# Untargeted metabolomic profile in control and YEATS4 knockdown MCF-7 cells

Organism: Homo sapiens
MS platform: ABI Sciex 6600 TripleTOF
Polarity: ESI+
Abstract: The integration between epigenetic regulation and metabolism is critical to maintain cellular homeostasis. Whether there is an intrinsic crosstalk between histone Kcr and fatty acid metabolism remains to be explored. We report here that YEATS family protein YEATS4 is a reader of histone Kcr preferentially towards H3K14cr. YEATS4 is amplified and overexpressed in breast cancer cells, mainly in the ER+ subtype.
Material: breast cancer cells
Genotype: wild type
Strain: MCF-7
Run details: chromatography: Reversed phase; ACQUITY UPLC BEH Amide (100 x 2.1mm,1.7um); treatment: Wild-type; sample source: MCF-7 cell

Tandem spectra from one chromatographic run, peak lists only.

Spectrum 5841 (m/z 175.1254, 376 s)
| m/z | rel. int. |
|---|---|
| 147.026 | 4 |
| 130.104 | 3 |
| 116.075 | 4 |
| 112.081 | 3 |
| 111.055 | 5 |
| 101.021 | 3 |
| 98.059 | 2 |
| 97.038 | 2 |
| 88.021 | 2 |
| 86.014 | 2 |
| 85.030 | 2 |
| 84.048 | 56 |
| 83.063 | 18 |
| 74.008 | 3 |
| 72.084 | 2 |
| 70.068 | 100 |
| 68.051 | 4 |
| 60.057 | 18 |
| 56.052 | 11 |
| 45.042 | 2 |
| 43.032 | 2 |
| 41.040 | 2 |

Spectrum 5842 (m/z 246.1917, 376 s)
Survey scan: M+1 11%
| m/z | rel. int. |
|---|---|
| 167.999 | 3 |
| 147.113 | 2 |
| 140.008 | 3 |
| 130.090 | 3 |
| 129.104 | 4 |
| 121.990 | 2 |
| 84.083 | 100 |
| 72.047 | 3 |
| 70.066 | 3 |
| 56.049 | 3 |

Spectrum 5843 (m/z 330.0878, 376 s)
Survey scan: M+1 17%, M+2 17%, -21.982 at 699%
| m/z | rel. int. |
|---|---|
| 330.088 | 100 |
| 313.061 | 49 |
| 312.074 | 41 |
| 285.061 | 61 |
| 279.066 | 7 |
| 278.090 | 10 |
| 273.063 | 12 |
| 256.033 | 21 |
| 255.049 | 19 |
| 237.035 | 25 |
| 201.039 | 79 |
| 191.046 | 7 |
| 184.012 | 7 |
| 167.049 | 7 |
| 152.036 | 27 |
| 151.053 | 7 |
| 144.014 | 5 |
| 134.030 | 5 |
| 110.073 | 5 |
| 98.987 | 5 |
| 98.025 | 5 |
| 84.083 | 12 |

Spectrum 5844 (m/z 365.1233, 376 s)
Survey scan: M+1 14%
| m/z | rel. int. |
|---|---|
| 365.120 | 100 |
| 347.119 | 2 |
| 305.093 | 3 |
| 245.073 | 1 |
| 236.074 | 1 |
| 203.063 | 2 |
| 185.053 | 1 |
| 179.055 | 3 |
| 162.025 | 2 |
| 145.070 | 1 |
| 142.036 | 1 |
| 133.048 | 3 |
| 116.016 | 1 |
| 84.048 | 1 |
| 76.025 | 3 |

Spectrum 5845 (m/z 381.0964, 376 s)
| m/z | rel. int. |
|---|---|
| 381.094 | 21 |
| 365.122 | 100 |
| 305.108 | 5 |
| 196.010 | 3 |
| 195.004 | 3 |
| 190.132 | 3 |
| 185.045 | 5 |
| 181.993 | 3 |
| 179.062 | 5 |
| 170.036 | 3 |
| 163.064 | 3 |
| 162.030 | 3 |
| 157.066 | 3 |
| 142.034 | 3 |
| 134.048 | 5 |
| 132.059 | 3 |
| 130.051 | 3 |
| 122.065 | 3 |
| 116.074 | 5 |
| 98.103 | 3 |
| 76.025 | 3 |
| 70.066 | 5 |

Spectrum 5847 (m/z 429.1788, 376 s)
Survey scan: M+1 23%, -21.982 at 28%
| m/z | rel. int. |
|---|---|
| 429.181 | 100 |
| 418.267 | 5 |
| 412.164 | 3 |
| 411.158 | 5 |
| 374.797 | 3 |
| 358.139 | 21 |
| 312.137 | 3 |
| 309.125 | 25 |
| 260.038 | 3 |
| 244.148 | 3 |
| 243.102 | 10 |
| 227.128 | 3 |
| 226.087 | 6 |
| 225.097 | 5 |
| 220.079 | 3 |
| 209.062 | 5 |
| 192.956 | 3 |
| 177.164 | 3 |
| 143.034 | 3 |
| 141.104 | 2 |
| 123.059 | 8 |
| 122.024 | 2 |

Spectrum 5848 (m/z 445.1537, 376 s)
| m/z | rel. int. |
|---|---|
| 445.148 | 100 |
| 429.175 | 45 |
| 325.115 | 11 |
| 252.182 | 11 |
| 243.104 | 11 |
| 203.159 | 11 |
| 200.155 | 16 |
| 193.904 | 5 |
| 179.966 | 5 |
| 171.064 | 5 |
| 158.189 | 5 |
| 150.092 | 5 |
| 148.064 | 5 |
| 147.072 | 5 |
| 143.982 | 5 |
| 130.109 | 5 |
| 100.966 | 5 |
| 99.107 | 5 |
| 75.982 | 5 |
| 73.045 | 5 |
| 70.070 | 5 |
| 52.072 | 5 |

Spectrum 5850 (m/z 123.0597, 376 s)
| m/z | rel. int. |
|---|---|
| 105.110 | 4 |
| 96.044 | 4 |
| 94.073 | 4 |
| 80.050 | 95 |
| 79.045 | 4 |
| 78.034 | 37 |
| 68.024 | 4 |
| 63.923 | 3 |
| 63.088 | 3 |
| 61.889 | 3 |
| 59.917 | 3 |
| 57.931 | 3 |
| 55.996 | 3 |
| 54.963 | 3 |
| 53.043 | 11 |
| 51.927 | 3 |
| 50.029 | 3 |
| 49.010 | 3 |
| 47.013 | 3 |
| 45.996 | 4 |
| 42.036 | 100 |
| 41.029 | 11 |

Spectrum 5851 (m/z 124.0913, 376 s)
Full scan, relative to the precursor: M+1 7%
| m/z | rel. int. |
|---|---|
| 124.089 | 3 |
| 97.075 | 3 |
| 96.073 | 4 |
| 82.999 | 3 |
| 78.044 | 3 |
| 56.052 | 3 |
| 42.034 | 100 |

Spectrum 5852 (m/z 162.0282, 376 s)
| m/z | rel. int. |
|---|---|
| 151.174 | 3 |
| 116.021 | 3 |
| 107.051 | 3 |
| 105.081 | 3 |
| 103.041 | 77 |
| 102.096 | 69 |
| 99.042 | 3 |
| 85.031 | 71 |
| 79.053 | 3 |
| 70.030 | 3 |
| 61.029 | 3 |
| 60.083 | 100 |
| 59.074 | 10 |
| 58.067 | 17 |
| 57.035 | 17 |
| 53.893 | 3 |
| 53.030 | 3 |
| 45.943 | 3 |
| 45.033 | 3 |
| 44.052 | 10 |
| 43.019 | 51 |
| 41.991 | 3 |

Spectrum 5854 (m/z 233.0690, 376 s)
| m/z | rel. int. |
|---|---|
| 215.077 | 12 |
| 197.101 | 24 |
| 190.146 | 12 |
| 187.069 | 24 |
| 170.030 | 12 |
| 148.018 | 12 |
| 146.079 | 12 |
| 142.049 | 12 |
| 141.057 | 12 |
| 130.053 | 24 |
| 108.074 | 12 |
| 104.999 | 12 |
| 102.056 | 24 |
| 86.994 | 12 |
| 86.009 | 24 |
| 84.048 | 100 |
| 83.065 | 36 |
| 76.024 | 48 |
| 71.050 | 12 |
| 70.065 | 48 |
| 59.004 | 12 |
| 56.050 | 48 |

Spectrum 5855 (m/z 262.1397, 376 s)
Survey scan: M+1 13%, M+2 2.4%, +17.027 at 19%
| m/z | rel. int. |
|---|---|
| 262.138 | 2 |
| 203.051 | 2 |
| 184.974 | 3 |
| 144.107 | 6 |
| 103.042 | 7 |
| 101.026 | 6 |
| 85.030 | 100 |
| 60.081 | 15 |

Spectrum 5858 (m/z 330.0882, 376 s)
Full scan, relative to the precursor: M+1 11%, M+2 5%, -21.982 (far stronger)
| m/z | rel. int. |
|---|---|
| 330.088 | 100 |
| 313.061 | 49 |
| 312.069 | 33 |
| 285.063 | 100 |
| 279.068 | 12 |
| 278.083 | 18 |
| 273.058 | 16 |
| 267.049 | 10 |
| 256.038 | 22 |
| 255.049 | 26 |
| 251.076 | 7 |
| 239.071 | 5 |
| 237.035 | 24 |
| 205.064 | 11 |
| 201.035 | 80 |
| 191.052 | 5 |
| 184.008 | 14 |
| 167.047 | 6 |
| 152.036 | 29 |
| 151.053 | 7 |
| 144.012 | 6 |
| 98.022 | 7 |

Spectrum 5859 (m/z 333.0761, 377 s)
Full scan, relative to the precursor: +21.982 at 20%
| m/z | rel. int. |
|---|---|
| 330.086 | 15 |
| 313.053 | 12 |
| 312.084 | 6 |
| 285.061 | 31 |
| 278.086 | 6 |
| 273.060 | 6 |
| 267.044 | 6 |
| 256.040 | 9 |
| 255.049 | 6 |
| 251.045 | 6 |
| 204.025 | 6 |
| 201.037 | 15 |
| 186.010 | 100 |
| 168.000 | 29 |
| 152.039 | 12 |
| 140.006 | 27 |
| 136.068 | 9 |
| 124.009 | 6 |
| 123.057 | 6 |
| 108.043 | 6 |
| 104.109 | 6 |
| 101.018 | 9 |

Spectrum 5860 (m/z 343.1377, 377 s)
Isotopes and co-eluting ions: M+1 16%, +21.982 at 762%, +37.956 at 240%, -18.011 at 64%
| m/z | rel. int. |
|---|---|
| 186.012 | 100 |
| 172.039 | 25 |
| 168.002 | 50 |
| 163.064 | 50 |
| 150.103 | 25 |
| 145.056 | 50 |
| 142.826 | 25 |
| 140.005 | 25 |
| 136.058 | 25 |
| 127.089 | 50 |
| 115.040 | 25 |
| 112.093 | 25 |
| 97.036 | 25 |
| 95.061 | 25 |
| 91.039 | 75 |
| 88.042 | 25 |
| 86.032 | 25 |
| 85.031 | 75 |
| 73.031 | 25 |
| 70.068 | 75 |
| 61.029 | 50 |
| 47.969 | 25 |

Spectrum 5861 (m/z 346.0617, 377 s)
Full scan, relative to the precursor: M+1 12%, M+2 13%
| m/z | rel. int. |
|---|---|
| 346.062 | 49 |
| 302.062 | 49 |
| 301.041 | 49 |
| 268.076 | 32 |
| 256.078 | 32 |
| 253.011 | 32 |
| 227.024 | 65 |
| 225.029 | 32 |
| 222.060 | 32 |
| 217.007 | 100 |
| 207.023 | 32 |
| 199.977 | 81 |
| 197.015 | 32 |
| 193.034 | 32 |
| 183.016 | 49 |
| 181.031 | 49 |
| 173.010 | 49 |
| 168.002 | 49 |
| 143.014 | 32 |
| 126.954 | 32 |
| 98.987 | 97 |
| 70.066 | 49 |

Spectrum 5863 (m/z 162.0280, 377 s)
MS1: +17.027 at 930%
| m/z | rel. int. |
|---|---|
| 106.844 | 4 |
| 104.080 | 4 |
| 103.042 | 51 |
| 102.094 | 87 |
| 96.071 | 4 |
| 88.030 | 4 |
| 85.033 | 100 |
| 73.984 | 4 |
| 72.046 | 4 |
| 70.069 | 4 |
| 68.050 | 4 |
| 66.987 | 4 |
| 65.062 | 4 |
| 61.033 | 4 |
| 60.084 | 79 |
| 58.998 | 13 |
| 58.067 | 13 |
| 57.035 | 21 |
| 45.059 | 4 |
| 44.052 | 9 |
| 43.019 | 77 |
| 41.040 | 4 |

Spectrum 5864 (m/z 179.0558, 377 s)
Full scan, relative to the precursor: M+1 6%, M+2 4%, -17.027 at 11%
| m/z | rel. int. |
|---|---|
| 142.106 | 5 |
| 136.063 | 5 |
| 124.056 | 4 |
| 123.887 | 4 |
| 121.064 | 4 |
| 116.018 | 9 |
| 114.058 | 5 |
| 103.044 | 5 |
| 97.050 | 5 |
| 96.051 | 5 |
| 95.063 | 14 |
| 88.012 | 5 |
| 86.998 | 5 |
| 85.017 | 5 |
| 80.052 | 5 |
| 78.033 | 5 |
| 76.024 | 100 |
| 73.013 | 5 |
| 68.052 | 5 |
| 58.996 | 42 |
| 57.989 | 5 |
| 53.021 | 5 |

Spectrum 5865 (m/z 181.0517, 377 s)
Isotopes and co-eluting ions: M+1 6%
| m/z | rel. int. |
|---|---|
| 177.120 | 2 |
| 163.077 | 2 |
| 98.977 | 100 |
| 97.003 | 2 |
| 71.953 | 7 |
| 56.967 | 2 |
| 54.986 | 13 |

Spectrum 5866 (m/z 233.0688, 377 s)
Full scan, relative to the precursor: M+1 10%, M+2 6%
| m/z | rel. int. |
|---|---|
| 198.091 | 14 |
| 187.058 | 14 |
| 170.085 | 21 |
| 142.057 | 14 |
| 141.051 | 21 |
| 130.059 | 14 |
| 104.072 | 21 |
| 98.979 | 58 |
| 98.011 | 14 |
| 96.049 | 14 |
| 86.062 | 28 |
| 84.044 | 100 |
| 83.063 | 45 |
| 76.022 | 67 |
| 70.031 | 7 |
| 69.037 | 7 |
| 58.995 | 21 |
| 57.990 | 7 |
| 56.054 | 7 |
| 54.974 | 7 |
| 42.036 | 7 |
| 41.040 | 14 |

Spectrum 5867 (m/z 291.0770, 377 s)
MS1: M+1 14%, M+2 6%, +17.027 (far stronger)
| m/z | rel. int. |
|---|---|
| 245.065 | 57 |
| 199.059 | 23 |
| 188.043 | 23 |
| 186.012 | 23 |
| 170.104 | 23 |
| 162.027 | 23 |
| 144.009 | 34 |
| 142.041 | 46 |
| 130.058 | 34 |
| 124.020 | 23 |
| 116.021 | 100 |
| 98.009 | 11 |
| 88.028 | 11 |
| 87.002 | 11 |
| 85.030 | 11 |
| 84.044 | 23 |
| 77.046 | 23 |
| 76.042 | 23 |
| 73.025 | 11 |
| 58.995 | 23 |
| 58.066 | 95 |
| 41.039 | 23 |

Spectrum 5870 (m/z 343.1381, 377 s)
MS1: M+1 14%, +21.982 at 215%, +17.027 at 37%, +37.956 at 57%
| m/z | rel. int. |
|---|---|
| 164.020 | 25 |
| 130.049 | 25 |
| 128.076 | 12 |
| 127.043 | 25 |
| 122.073 | 12 |
| 118.020 | 12 |
| 107.979 | 12 |
| 99.049 | 12 |
| 98.057 | 12 |
| 91.045 | 25 |
| 89.038 | 12 |
| 85.029 | 100 |
| 84.051 | 12 |
| 81.034 | 12 |
| 79.026 | 12 |
| 78.021 | 25 |
| 76.019 | 12 |
| 73.030 | 12 |
| 70.064 | 25 |
| 62.091 | 12 |
| 60.991 | 12 |
| 58.999 | 12 |

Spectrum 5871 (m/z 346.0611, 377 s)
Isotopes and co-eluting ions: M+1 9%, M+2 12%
| m/z | rel. int. |
|---|---|
| 301.029 | 38 |
| 283.012 | 38 |
| 271.014 | 51 |
| 268.067 | 38 |
| 256.071 | 38 |
| 238.056 | 25 |
| 227.030 | 51 |
| 225.025 | 25 |
| 222.058 | 25 |
| 217.000 | 69 |
| 207.023 | 25 |
| 199.975 | 51 |
| 193.040 | 38 |
| 183.009 | 63 |
| 181.033 | 63 |
| 173.014 | 100 |
| 168.008 | 25 |
| 165.044 | 25 |
| 139.022 | 25 |
| 124.007 | 25 |
| 98.984 | 51 |
| 70.068 | 38 |

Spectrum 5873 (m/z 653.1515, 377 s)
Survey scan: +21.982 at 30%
| m/z | rel. int. |
|---|---|
| 653.153 | 100 |
| 635.138 | 13 |
| 524.092 | 8 |
| 346.054 | 100 |
| 308.107 | 45 |
| 233.069 | 7 |
| 179.057 | 7 |
| 162.023 | 3 |

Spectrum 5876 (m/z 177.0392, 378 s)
| m/z | rel. int. |
|---|---|
| 160.076 | 3 |
| 139.117 | 3 |
| 135.908 | 3 |
| 134.102 | 3 |
| 120.885 | 3 |
| 118.078 | 2 |
| 117.075 | 2 |
| 116.078 | 3 |
| 115.060 | 3 |
| 114.078 | 34 |
| 113.070 | 6 |
| 106.124 | 2 |
| 97.052 | 3 |
| 86.944 | 3 |
| 85.044 | 8 |
| 74.006 | 3 |
| 71.070 | 100 |
| 70.069 | 75 |
| 54.046 | 3 |
| 44.060 | 6 |
| 43.053 | 6 |
| 42.034 | 6 |

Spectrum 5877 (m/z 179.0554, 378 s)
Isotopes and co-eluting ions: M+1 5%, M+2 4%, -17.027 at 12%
| m/z | rel. int. |
|---|---|
| 162.097 | 4 |
| 152.846 | 4 |
| 149.041 | 4 |
| 144.151 | 4 |
| 131.877 | 3 |
| 131.090 | 3 |
| 129.111 | 3 |
| 127.901 | 3 |
| 126.856 | 3 |
| 120.084 | 4 |
| 116.019 | 4 |
| 114.075 | 4 |
| 108.992 | 4 |
| 93.048 | 4 |
| 86.993 | 8 |
| 76.024 | 100 |
| 71.070 | 4 |
| 70.064 | 4 |
| 58.997 | 59 |
| 57.988 | 8 |
| 47.944 | 4 |
| 42.037 | 4 |

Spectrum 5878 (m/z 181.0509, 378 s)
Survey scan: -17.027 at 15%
| m/z | rel. int. |
|---|---|
| 124.114 | 2 |
| 116.986 | 2 |
| 98.977 | 100 |
| 96.995 | 2 |
| 71.954 | 5 |
| 60.993 | 2 |
| 54.986 | 19 |

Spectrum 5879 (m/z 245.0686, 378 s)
| m/z | rel. int. |
|---|---|
| 199.161 | 12 |
| 170.031 | 12 |
| 142.036 | 100 |
| 124.014 | 12 |
| 116.074 | 18 |
| 114.042 | 29 |
| 98.977 | 23 |
| 96.998 | 6 |
| 96.044 | 6 |
| 93.866 | 6 |
| 86.994 | 6 |
| 86.060 | 12 |
| 84.045 | 18 |
| 82.030 | 6 |
| 80.052 | 23 |
| 79.060 | 6 |
| 71.050 | 6 |
| 70.068 | 23 |
| 58.994 | 6 |
| 56.051 | 18 |
| 54.984 | 6 |
| 50.992 | 6 |

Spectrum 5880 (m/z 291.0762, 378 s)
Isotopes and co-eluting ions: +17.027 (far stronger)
| m/z | rel. int. |
|---|---|
| 291.075 | 12 |
| 286.968 | 8 |
| 273.128 | 8 |
| 245.067 | 29 |
| 216.060 | 8 |
| 199.058 | 12 |
| 188.070 | 12 |
| 187.058 | 8 |
| 162.025 | 20 |
| 144.022 | 8 |
| 142.034 | 45 |
| 130.056 | 12 |
| 124.025 | 8 |
| 116.019 | 100 |
| 99.056 | 8 |
| 98.009 | 8 |
| 86.993 | 8 |
| 84.045 | 8 |
| 80.054 | 8 |
| 59.071 | 8 |
| 58.066 | 16 |
| 43.043 | 8 |

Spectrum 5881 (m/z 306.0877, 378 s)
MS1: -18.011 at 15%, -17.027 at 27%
| m/z | rel. int. |
|---|---|
| 243.058 | 22 |
| 231.050 | 7 |
| 215.053 | 7 |
| 186.031 | 50 |
| 185.047 | 10 |
| 181.064 | 25 |
| 177.037 | 50 |
| 160.012 | 10 |
| 158.036 | 10 |
| 149.044 | 10 |
| 131.048 | 51 |
| 130.054 | 100 |
| 129.067 | 7 |
| 113.039 | 15 |
| 112.043 | 12 |
| 92.017 | 15 |
| 85.043 | 20 |
| 84.047 | 26 |
| 83.060 | 10 |
| 76.041 | 19 |
| 74.012 | 7 |
| 55.019 | 5 |

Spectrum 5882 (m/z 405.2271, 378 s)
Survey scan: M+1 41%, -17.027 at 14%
| m/z | rel. int. |
|---|---|
| 405.227 | 100 |
| 387.221 | 9 |
| 352.167 | 6 |
| 330.132 | 6 |
| 308.105 | 7 |
| 259.151 | 10 |
| 245.140 | 6 |
| 233.065 | 11 |
| 227.126 | 6 |
| 215.121 | 4 |
| 213.093 | 12 |
| 179.053 | 11 |
| 175.122 | 13 |
| 162.024 | 4 |
| 158.096 | 8 |
| 130.064 | 4 |
| 116.072 | 4 |
| 115.089 | 7 |
| 112.087 | 6 |
| 76.023 | 5 |
| 74.065 | 5 |
| 70.067 | 32 |

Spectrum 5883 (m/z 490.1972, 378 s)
| m/z | rel. int. |
|---|---|
| 405.218 | 7 |
| 387.212 | 3 |
| 213.095 | 3 |
| 179.048 | 3 |
| 148.064 | 100 |
| 147.079 | 3 |
| 144.083 | 3 |
| 130.054 | 32 |
| 102.057 | 8 |
| 84.047 | 19 |

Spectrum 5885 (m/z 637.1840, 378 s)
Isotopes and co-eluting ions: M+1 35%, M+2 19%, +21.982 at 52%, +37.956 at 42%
| m/z | rel. int. |
|---|---|
| 619.157 | 2 |
| 330.089 | 100 |
| 308.103 | 51 |
| 179.059 | 7 |

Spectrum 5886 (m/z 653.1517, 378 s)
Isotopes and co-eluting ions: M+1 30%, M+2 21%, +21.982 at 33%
| m/z | rel. int. |
|---|---|
| 653.147 | 96 |
| 637.155 | 3 |
| 635.138 | 17 |
| 619.167 | 3 |
| 601.165 | 3 |
| 524.099 | 8 |
| 346.057 | 100 |
| 330.089 | 18 |
| 328.044 | 3 |
| 308.105 | 4 |
| 290.095 | 3 |

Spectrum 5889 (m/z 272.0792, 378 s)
| m/z | rel. int. |
|---|---|
| 197.064 | 50 |
| 178.997 | 100 |
| 169.068 | 50 |
| 167.020 | 25 |
| 166.003 | 25 |
| 153.074 | 50 |
| 150.988 | 50 |
| 144.002 | 25 |
| 142.059 | 75 |
| 141.044 | 25 |
| 128.070 | 25 |
| 121.120 | 25 |
| 120.962 | 25 |
| 117.982 | 25 |
| 114.055 | 25 |
| 109.125 | 25 |
| 98.993 | 25 |
| 93.048 | 25 |
| 84.048 | 50 |
| 83.061 | 50 |
| 75.027 | 50 |
| 71.053 | 25 |

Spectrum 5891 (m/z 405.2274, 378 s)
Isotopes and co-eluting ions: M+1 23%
| m/z | rel. int. |
|---|---|
| 405.227 | 100 |
| 387.212 | 21 |
| 361.199 | 6 |
| 352.178 | 10 |
| 313.173 | 6 |
| 308.105 | 13 |
| 259.151 | 20 |
| 245.133 | 6 |
| 233.075 | 10 |
| 213.089 | 12 |
| 179.055 | 13 |
| 175.124 | 45 |
| 158.101 | 16 |
| 144.081 | 8 |
| 130.064 | 6 |
| 116.075 | 6 |
| 115.087 | 8 |
| 113.080 | 6 |
| 112.092 | 8 |
| 84.049 | 5 |
| 74.063 | 11 |
| 70.067 | 58 |

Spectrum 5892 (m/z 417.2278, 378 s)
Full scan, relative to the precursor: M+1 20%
| m/z | rel. int. |
|---|---|
| 417.222 | 100 |
| 405.227 | 10 |
| 399.212 | 4 |
| 347.177 | 4 |
| 273.144 | 5 |
| 259.153 | 4 |
| 215.071 | 5 |
| 203.157 | 60 |
| 196.071 | 2 |
| 175.137 | 2 |
| 158.098 | 9 |
| 144.083 | 2 |
| 141.103 | 4 |
| 140.121 | 4 |
| 130.064 | 2 |
| 116.072 | 10 |
| 115.090 | 6 |
| 101.059 | 2 |
| 100.044 | 4 |
| 88.042 | 10 |
| 70.067 | 6 |
| 46.065 | 8 |

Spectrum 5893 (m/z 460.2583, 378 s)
| m/z | rel. int. |
|---|---|
| 460.254 | 88 |
| 417.236 | 85 |
| 268.127 | 13 |
| 246.190 | 100 |
| 239.133 | 13 |
| 227.153 | 13 |
| 215.077 | 26 |
| 203.157 | 26 |
| 196.814 | 13 |
| 187.092 | 13 |
| 169.070 | 13 |
| 158.075 | 13 |
| 147.119 | 51 |
| 133.104 | 13 |
| 130.095 | 26 |
| 129.109 | 38 |
| 115.095 | 13 |
| 88.039 | 13 |
| 84.087 | 13 |
| 72.088 | 38 |
| 71.063 | 13 |
| 70.065 | 13 |

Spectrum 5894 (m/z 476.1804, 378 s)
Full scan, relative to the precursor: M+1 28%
| m/z | rel. int. |
|---|---|
| 432.209 | 6 |
| 330.073 | 6 |
| 246.193 | 4 |
| 163.063 | 29 |
| 147.079 | 2 |
| 145.055 | 25 |
| 144.945 | 2 |
| 135.123 | 2 |
| 134.051 | 100 |
| 129.099 | 2 |
| 127.046 | 4 |
| 116.038 | 14 |
| 111.931 | 2 |
| 103.042 | 4 |
| 99.046 | 2 |
| 97.035 | 4 |
| 91.042 | 15 |
| 88.041 | 29 |
| 85.030 | 6 |
| 74.027 | 4 |
| 61.033 | 2 |
| 57.904 | 2 |

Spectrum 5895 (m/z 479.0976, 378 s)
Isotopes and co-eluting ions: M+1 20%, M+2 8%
| m/z | rel. int. |
|---|---|
| 346.052 | 100 |
| 332.070 | 4 |
| 328.036 | 5 |
| 312.070 | 3 |
| 302.067 | 3 |
| 284.047 | 3 |
| 235.116 | 3 |
| 217.003 | 4 |
| 134.047 | 3 |

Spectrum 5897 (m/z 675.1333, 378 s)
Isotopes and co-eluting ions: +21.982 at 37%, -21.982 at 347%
| m/z | rel. int. |
|---|---|
| 675.134 | 67 |
| 657.118 | 9 |
| 641.145 | 4 |
| 613.188 | 4 |
| 546.087 | 4 |
| 484.140 | 4 |
| 471.121 | 4 |
| 409.095 | 4 |
| 368.042 | 100 |
| 355.082 | 7 |
| 350.032 | 4 |
| 330.084 | 4 |
| 308.034 | 4 |

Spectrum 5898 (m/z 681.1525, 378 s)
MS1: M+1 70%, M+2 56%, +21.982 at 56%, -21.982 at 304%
| m/z | rel. int. |
|---|---|
| 681.154 | 11 |
| 675.130 | 13 |
| 657.122 | 6 |
| 552.067 | 4 |
| 376.690 | 4 |
| 374.052 | 100 |
| 368.042 | 8 |
| 330.084 | 4 |

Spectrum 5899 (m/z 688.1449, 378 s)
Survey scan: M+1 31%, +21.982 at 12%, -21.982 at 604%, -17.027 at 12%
| m/z | rel. int. |
|---|---|
| 681.139 | 14 |
| 671.123 | 100 |
| 573.137 | 14 |
| 568.151 | 22 |
| 553.075 | 14 |
| 537.112 | 14 |
| 536.064 | 22 |
| 518.039 | 22 |
| 450.025 | 14 |
| 439.050 | 22 |
| 433.107 | 14 |
| 422.026 | 14 |
| 396.037 | 14 |
| 374.049 | 29 |
| 359.082 | 14 |
| 346.067 | 22 |
| 342.050 | 14 |
| 341.066 | 29 |
| 324.037 | 14 |
| 302.744 | 14 |
| 250.105 | 66 |
| 60.973 | 14 |

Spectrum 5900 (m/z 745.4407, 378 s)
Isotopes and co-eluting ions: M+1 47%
| m/z | rel. int. |
|---|---|
| 745.449 | 100 |
| 688.145 | 2 |
| 671.130 | 1 |
| 502.276 | 2 |
| 474.283 | 1 |
| 466.265 | 1 |
| 439.044 | 1 |
| 422.023 | 1 |
| 389.181 | 2 |
| 341.074 | 1 |
| 308.105 | 1 |
| 298.052 | 1 |
| 296.966 | 1 |
| 288.293 | 1 |
| 250.111 | 1 |
| 244.175 | 5 |
| 232.090 | 1 |
| 226.161 | 1 |
| 216.783 | 1 |
| 72.083 | 1 |
| 63.918 | 1 |
| 50.955 | 1 |

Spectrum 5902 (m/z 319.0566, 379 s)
| m/z | rel. int. |
|---|---|
| 302.037 | 9 |
| 301.091 | 18 |
| 251.059 | 9 |
| 216.188 | 18 |
| 202.093 | 9 |
| 198.925 | 9 |
| 193.197 | 8 |
| 186.016 | 100 |
| 179.057 | 18 |
| 168.002 | 35 |
| 157.052 | 9 |
| 147.883 | 9 |
| 140.005 | 35 |
| 139.010 | 9 |
| 127.876 | 9 |
| 125.993 | 9 |
| 121.997 | 9 |
| 119.082 | 9 |
| 116.939 | 9 |
| 110.980 | 9 |
| 102.050 | 9 |
| 100.025 | 18 |

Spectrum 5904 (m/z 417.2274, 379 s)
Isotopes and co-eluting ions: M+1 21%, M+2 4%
| m/z | rel. int. |
|---|---|
| 417.222 | 100 |
| 399.215 | 6 |
| 372.173 | 3 |
| 354.145 | 3 |
| 347.174 | 4 |
| 330.150 | 3 |
| 273.126 | 8 |
| 256.105 | 3 |
| 255.117 | 4 |
| 231.110 | 5 |
| 215.077 | 7 |
| 213.097 | 3 |
| 212.108 | 5 |
| 203.157 | 46 |
| 196.067 | 3 |
| 158.098 | 10 |
| 141.106 | 5 |
| 116.071 | 17 |
| 115.092 | 5 |
| 88.042 | 7 |
| 70.065 | 9 |
| 46.065 | 25 |

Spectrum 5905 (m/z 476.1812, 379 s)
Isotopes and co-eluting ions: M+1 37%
| m/z | rel. int. |
|---|---|
| 417.224 | 27 |
| 325.123 | 3 |
| 273.144 | 3 |
| 235.101 | 3 |
| 215.139 | 3 |
| 203.161 | 5 |
| 187.112 | 3 |
| 163.068 | 39 |
| 158.094 | 3 |
| 145.053 | 18 |
| 134.048 | 100 |
| 127.041 | 5 |
| 116.038 | 15 |
| 115.090 | 3 |
| 103.045 | 3 |
| 97.032 | 5 |
| 91.041 | 3 |
| 88.045 | 15 |
| 85.034 | 5 |
| 74.025 | 8 |
| 73.031 | 3 |
| 61.026 | 3 |

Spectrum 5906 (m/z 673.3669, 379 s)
| m/z | rel. int. |
|---|---|
| 673.375 | 60 |
| 470.294 | 100 |
| 366.157 | 40 |
| 351.221 | 40 |
| 331.085 | 60 |
| 330.096 | 60 |
| 329.795 | 20 |
| 310.741 | 20 |
| 308.123 | 20 |
| 259.866 | 20 |
| 252.158 | 20 |
| 229.027 | 20 |
| 220.967 | 20 |
| 197.135 | 20 |
| 183.928 | 40 |
| 163.068 | 40 |
| 148.064 | 20 |
| 134.050 | 40 |
| 116.038 | 40 |
| 91.041 | 40 |
| 88.038 | 40 |
| 85.105 | 20 |

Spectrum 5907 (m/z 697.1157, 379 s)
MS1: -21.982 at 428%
| m/z | rel. int. |
|---|---|
| 697.117 | 100 |
| 679.091 | 10 |
| 673.382 | 10 |
| 568.071 | 16 |
| 470.279 | 10 |
| 390.027 | 45 |
| 348.086 | 5 |
| 347.069 | 5 |
| 346.057 | 5 |
| 330.081 | 5 |
| 328.678 | 5 |
| 320.291 | 5 |
| 308.103 | 5 |
| 282.942 | 5 |
| 264.748 | 5 |
| 253.181 | 5 |
| 248.746 | 5 |
| 232.812 | 10 |
| 210.951 | 5 |
| 139.133 | 5 |
| 81.068 | 5 |
| 76.988 | 5 |

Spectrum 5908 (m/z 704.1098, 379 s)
| m/z | rel. int. |
|---|---|
| 697.121 | 100 |
| 687.061 | 67 |
| 427.135 | 33 |
| 390.038 | 100 |
| 378.966 | 33 |
| 378.192 | 33 |
| 375.056 | 33 |
| 373.951 | 33 |
| 357.047 | 33 |
| 353.067 | 33 |
| 352.062 | 33 |
| 341.063 | 33 |
| 340.018 | 33 |
| 325.215 | 33 |
| 268.183 | 33 |
| 250.109 | 33 |
| 232.955 | 33 |
| 184.077 | 33 |
| 177.930 | 33 |
| 151.809 | 33 |
| 104.111 | 33 |
| 51.949 | 33 |

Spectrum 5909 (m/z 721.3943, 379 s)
| m/z | rel. int. |
|---|---|
| 721.396 | 100 |
| 719.159 | 4 |
| 704.327 | 4 |
| 704.044 | 4 |
| 703.332 | 4 |
| 687.091 | 4 |
| 616.327 | 4 |
| 586.599 | 4 |
| 578.553 | 4 |
| 543.178 | 4 |
| 541.221 | 4 |
| 515.722 | 4 |
| 495.665 | 4 |
| 464.270 | 4 |
| 449.944 | 4 |
| 390.235 | 4 |
| 313.925 | 4 |
| 259.146 | 4 |
| 175.839 | 4 |
| 164.096 | 4 |
| 160.055 | 4 |
| 133.104 | 4 |

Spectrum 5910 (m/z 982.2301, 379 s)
| m/z | rel. int. |
|---|---|
| 982.217 | 10 |
| 910.514 | 7 |
| 872.470 | 7 |
| 721.407 | 13 |
| 675.134 | 100 |
| 674.126 | 7 |
| 436.679 | 3 |
| 426.716 | 3 |
| 422.910 | 3 |
| 415.447 | 3 |
| 368.045 | 7 |
| 349.971 | 3 |
| 330.094 | 3 |
| 326.956 | 3 |
| 293.730 | 3 |
| 288.713 | 3 |
| 228.260 | 3 |
| 163.817 | 3 |
| 159.808 | 3 |
| 117.085 | 3 |
| 109.056 | 3 |
| 43.022 | 3 |

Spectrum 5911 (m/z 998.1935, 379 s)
| m/z | rel. int. |
|---|---|
| 998.186 | 42 |
| 982.543 | 15 |
| 982.322 | 15 |
| 691.104 | 100 |
| 675.134 | 23 |
| 575.741 | 8 |
| 571.614 | 8 |
| 509.175 | 8 |
| 507.230 | 8 |
| 494.464 | 8 |
| 437.849 | 8 |
| 426.867 | 8 |
| 397.123 | 8 |
| 395.246 | 8 |
| 346.052 | 8 |
| 331.088 | 8 |
| 308.108 | 8 |
| 303.358 | 8 |
| 292.006 | 15 |
| 223.000 | 8 |
| 87.959 | 8 |
| 65.031 | 8 |

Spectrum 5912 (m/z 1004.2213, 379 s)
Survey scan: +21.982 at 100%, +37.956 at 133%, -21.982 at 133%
| m/z | rel. int. |
|---|---|
| 1004.233 | 15 |
| 998.190 | 8 |
| 697.114 | 100 |
| 691.093 | 8 |
| 640.067 | 4 |
| 599.409 | 4 |
| 571.826 | 4 |
| 561.545 | 4 |
| 547.398 | 4 |
| 543.810 | 4 |
| 520.473 | 4 |
| 494.005 | 4 |
| 424.855 | 4 |
| 364.323 | 4 |
| 330.096 | 8 |
| 308.095 | 4 |
| 307.723 | 4 |
| 262.032 | 4 |
| 206.799 | 4 |
| 164.058 | 4 |
| 158.163 | 4 |
| 53.971 | 4 |

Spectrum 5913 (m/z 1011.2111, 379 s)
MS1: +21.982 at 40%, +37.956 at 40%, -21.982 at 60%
| m/z | rel. int. |
|---|---|
| 1004.193 | 26 |
| 1004.038 | 26 |
| 704.115 | 100 |
| 703.108 | 26 |
| 697.117 | 51 |
| 685.434 | 26 |
| 379.804 | 13 |
| 370.067 | 13 |
| 331.098 | 13 |
| 330.091 | 26 |
| 313.696 | 13 |
| 312.139 | 13 |
| 308.103 | 13 |
| 298.060 | 13 |
| 266.232 | 13 |
| 221.757 | 13 |
| 193.789 | 13 |
| 174.994 | 13 |
| 124.936 | 13 |
| 104.960 | 13 |
| 68.076 | 13 |
| 64.901 | 13 |

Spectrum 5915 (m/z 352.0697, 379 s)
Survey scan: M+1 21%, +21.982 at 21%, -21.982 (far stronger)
| m/z | rel. int. |
|---|---|
| 335.043 | 66 |
| 307.045 | 83 |
| 306.051 | 33 |
| 301.059 | 33 |
| 300.074 | 33 |
| 289.062 | 33 |
| 259.026 | 33 |
| 227.054 | 33 |
| 223.023 | 100 |
| 213.032 | 33 |
| 205.998 | 33 |
| 189.999 | 33 |
| 189.041 | 33 |
| 142.037 | 33 |
| 120.006 | 50 |
| 111.900 | 17 |
| 86.096 | 17 |
| 78.958 | 17 |
| 78.022 | 17 |
| 76.027 | 17 |
| 61.006 | 17 |
| 58.995 | 17 |

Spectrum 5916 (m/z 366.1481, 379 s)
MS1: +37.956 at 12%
| m/z | rel. int. |
|---|---|
| 348.115 | 10 |
| 220.073 | 100 |
| 203.057 | 10 |
| 202.065 | 25 |
| 174.027 | 10 |
| 171.086 | 13 |
| 163.050 | 7 |
| 162.024 | 17 |
| 145.036 | 7 |
| 144.066 | 7 |
| 134.068 | 13 |
| 130.054 | 38 |
| 117.042 | 53 |
| 116.018 | 10 |
| 112.043 | 7 |
| 99.026 | 10 |
| 91.025 | 7 |
| 88.025 | 10 |
| 84.051 | 10 |
| 76.040 | 7 |
| 73.014 | 7 |
| 59.063 | 17 |

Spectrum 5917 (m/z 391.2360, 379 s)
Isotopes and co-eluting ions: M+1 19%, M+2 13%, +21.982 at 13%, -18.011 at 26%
| m/z | rel. int. |
|---|---|
| 391.233 | 42 |
| 373.221 | 31 |
| 366.120 | 31 |
| 355.217 | 31 |
| 248.172 | 83 |
| 230.171 | 15 |
| 227.107 | 39 |
| 212.146 | 15 |
| 199.121 | 15 |
| 183.076 | 15 |
| 150.151 | 8 |
| 149.029 | 100 |
| 147.120 | 83 |
| 144.070 | 23 |
| 130.095 | 15 |
| 129.107 | 57 |
| 126.058 | 15 |
| 116.077 | 15 |
| 101.110 | 31 |
| 84.080 | 31 |
| 74.060 | 52 |
| 57.070 | 15 |

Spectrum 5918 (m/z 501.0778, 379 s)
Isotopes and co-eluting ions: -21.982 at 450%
| m/z | rel. int. |
|---|---|
| 368.029 | 100 |
| 354.114 | 12 |
| 346.057 | 12 |
| 326.158 | 6 |
| 300.216 | 6 |
| 292.991 | 6 |
| 270.094 | 6 |
| 257.089 | 6 |
| 233.069 | 6 |
| 230.175 | 6 |
| 202.033 | 6 |
| 189.977 | 6 |
| 184.079 | 6 |
| 181.096 | 6 |
| 158.080 | 6 |
| 156.025 | 6 |
| 150.189 | 6 |
| 149.029 | 12 |
| 147.040 | 6 |
| 84.082 | 12 |
| 74.058 | 6 |
| 52.978 | 6 |

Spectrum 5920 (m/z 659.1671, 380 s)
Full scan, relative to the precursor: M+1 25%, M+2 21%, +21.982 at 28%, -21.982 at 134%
| m/z | rel. int. |
|---|---|
| 355.087 | 3 |
| 352.072 | 100 |
| 330.086 | 2 |
| 223.014 | 4 |
